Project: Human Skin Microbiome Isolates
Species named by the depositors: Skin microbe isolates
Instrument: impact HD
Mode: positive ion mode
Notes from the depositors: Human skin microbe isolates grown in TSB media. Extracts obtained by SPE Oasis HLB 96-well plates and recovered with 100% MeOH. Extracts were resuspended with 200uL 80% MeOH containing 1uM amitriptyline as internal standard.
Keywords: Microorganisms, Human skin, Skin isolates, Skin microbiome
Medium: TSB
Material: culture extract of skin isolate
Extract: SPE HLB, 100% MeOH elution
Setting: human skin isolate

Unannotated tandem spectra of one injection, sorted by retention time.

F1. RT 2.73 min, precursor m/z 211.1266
High | 70.0319 211.1257 138.1037 154.0513 98.0306 114.0650 183.1293 86.0659 72.0112
Mid | 153.0438 194.0988 155.1331 110.0330 139.1070

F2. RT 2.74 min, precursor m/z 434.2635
High | 244.1132 147.0528 129.0760 216.1182
Mid | 130.0254 302.1398 169.1118 297.1792 428.2821 130.9759 245.1181 120.0545 169.0773 227.0866

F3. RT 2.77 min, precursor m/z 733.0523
High | 622.0287 377.0094 130.9762 148.9888
Mid | 623.0316 644.0107 602.0206 386.0128 167.0021
Low | 624.0328 223.0307 640.9941 131.9799 112.9634

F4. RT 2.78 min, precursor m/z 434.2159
High | 263.1243 129.0772 110.0440 70.0322
Mid | 264.1282 434.2147 120.0536 226.1025 207.1307 84.0501 176.0966 166.0390 251.1345 302.1379

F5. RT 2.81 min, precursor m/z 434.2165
High | 263.1256 110.0436 129.0775 70.0320 226.1032 84.0503 120.0540
Mid | 251.1353 207.1306 176.0997 166.0671 289.1437 244.1135 235.1028

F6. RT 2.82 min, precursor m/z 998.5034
High | 998.5038 710.3550
Mid | 630.3270 597.2672 866.4525 521.2678 402.2300 229.0868 867.4481 682.3602 399.1974 981.4739 598.2764 711.3593

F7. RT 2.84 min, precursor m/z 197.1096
High | 98.9467 154.0505 132.9337 124.0862 116.9599 70.0322 98.0314 150.9465
Mid | 153.0438 155.9519 72.9031 124.9926 134.9741 100.0459

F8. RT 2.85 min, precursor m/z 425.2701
High | 130.9764 148.9889 112.9641
Mid | 183.1299 98.9458 167.0005 393.9631 169.1116 331.9431 413.9706 197.1091 211.1260 351.9519 100.9623

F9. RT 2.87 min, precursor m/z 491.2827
High | 229.1385 136.0513
Mid | 70.0321 235.1289 230.1411 183.1297
Low | 137.0544 236.1324 129.0766 120.0531 116.0438 147.0510

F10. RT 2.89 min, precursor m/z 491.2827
High | 229.1379 136.0511
Mid | 70.0323 235.1293 230.1420 129.0762 120.0544 227.0850 245.1131 116.0445 147.0533 244.1153 137.0545
Low | 226.1408

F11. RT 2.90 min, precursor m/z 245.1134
High | 154.0511 120.0546 98.0308
Mid | 153.0420 103.0261 172.0911 70.0322 121.0587 245.1118 125.0461 126.0526
Low | 148.0529 217.1162 131.0255

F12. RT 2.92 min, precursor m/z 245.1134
High | 120.0543 154.0511 98.0313
Mid | 172.0919 103.0254 70.0333 153.0437 245.1108 121.0571
Low | 217.1148 98.9471 155.0525 112.0003 126.0509

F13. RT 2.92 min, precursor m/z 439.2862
High | 229.1389 326.1960 70.0323
Mid | 183.1288 211.1272 230.1427 327.2016 169.1117 86.0648 195.0950 98.0317 126.0288 130.9776 197.1103

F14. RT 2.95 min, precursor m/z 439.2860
High | 229.1386 326.1974 70.0323
Mid | 183.1300 129.0767 211.1272 327.2019 86.0656 169.1115 130.9761 230.1412 197.1127 98.0300 195.0943

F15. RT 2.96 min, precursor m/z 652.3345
High | 279.1201 211.1259 280.1234 136.0515 183.1290
Mid | 233.1128 652.3268 442.1931 261.1096 70.0316 171.0544 374.1991 155.0591 184.1334

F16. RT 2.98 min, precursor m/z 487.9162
High | 116.0437 227.0870 129.0777 169.1127 226.1372 84.0498 70.0320 136.0508 326.1617 389.1736 120.0552 102.0269
Mid | 217.1130 245.1146

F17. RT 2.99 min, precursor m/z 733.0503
High | 622.0289 377.0084 130.9766 148.9891
Mid | 623.0302 644.0112 386.0145 167.0004 602.0248 397.0180 731.3749
Low | 697.9948 641.0049 227.0853

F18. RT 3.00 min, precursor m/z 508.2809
High | 244.1505 136.0513 217.1165 337.2132 183.1301 155.0599 365.2100 233.1122 261.1088 229.1383 245.1129 70.0321 147.0895 338.2160

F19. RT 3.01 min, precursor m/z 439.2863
High | 183.1293 211.1263 229.1385
Mid | 116.0435 326.1974 86.0661 70.0324 212.1306 184.1333 324.2160
Low | 155.1328 230.1399 98.0315 126.0286

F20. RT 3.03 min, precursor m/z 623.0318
High | 540.0037 623.0311 477.9857 558.0146 393.9632 475.9893 455.9828
Mid | 413.9710 415.9662 331.9438 541.0056 351.9503 289.9313 457.9795

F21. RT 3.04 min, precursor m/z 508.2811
High | 244.1505 337.2141 136.0512 229.1382 217.1166 183.1295 155.0590 365.2108 252.1203 261.1111 147.0891 233.1117 120.0549 484.2841

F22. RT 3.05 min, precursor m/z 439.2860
High | 183.1293 211.1260 229.1390
Mid | 326.1982 116.0439 70.0324 184.1322 130.9767 148.9871 84.0503 324.2180 98.0310 86.0669 212.1322

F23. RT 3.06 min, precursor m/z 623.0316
High | 540.0037 623.0311 477.9852 558.0144 393.9636 475.9890 455.9825
Mid | 413.9701 415.9658 331.9441 541.0060 351.9504 289.9312 457.9774

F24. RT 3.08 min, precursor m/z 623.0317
High | 540.0037 623.0311 477.9847 558.0139 393.9637 475.9890 455.9829
Mid | 413.9702 415.9662 331.9438 351.9513 541.0068 289.9311 457.9797

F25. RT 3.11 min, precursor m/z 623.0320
High | 623.0316 540.0041 477.9855 558.0150 393.9642 475.9897 455.9829
Mid | 413.9706 331.9437 415.9660 541.0060 351.9503 289.9317 457.9803

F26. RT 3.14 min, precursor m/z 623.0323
High | 540.0032 623.0317 477.9850 558.0142 393.9626 475.9894 455.9822
Mid | 415.9662 413.9698 331.9437 541.0050 351.9502 289.9314 457.9788

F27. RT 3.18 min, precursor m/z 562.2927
High | 263.1258 120.0554 226.1396
Mid | 264.1266 536.2811 70.0317 166.0643 326.1628 217.1162 169.1128 181.0760 537.2886 209.0748 129.0766

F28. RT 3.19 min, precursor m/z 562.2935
High | 263.1255 120.0540 264.1273
Mid | 536.2867 226.1380 129.0767 373.2133 70.0319 326.1579 181.0772 197.1103 130.9778 245.1201 166.0648

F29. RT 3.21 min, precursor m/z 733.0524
High | 622.0291 377.0086 130.9764 148.9889
Mid | 644.0106 623.0295 386.0148 167.0025 602.0225 397.0257 223.0323
Low | 100.9611 697.9908 641.0071

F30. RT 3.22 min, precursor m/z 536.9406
High | 263.1250 129.0773 70.0320 226.1392 169.1127 84.0500 120.0546
Mid | 389.1769 217.1170 136.0516 240.1194 197.1102 264.1305 326.1606
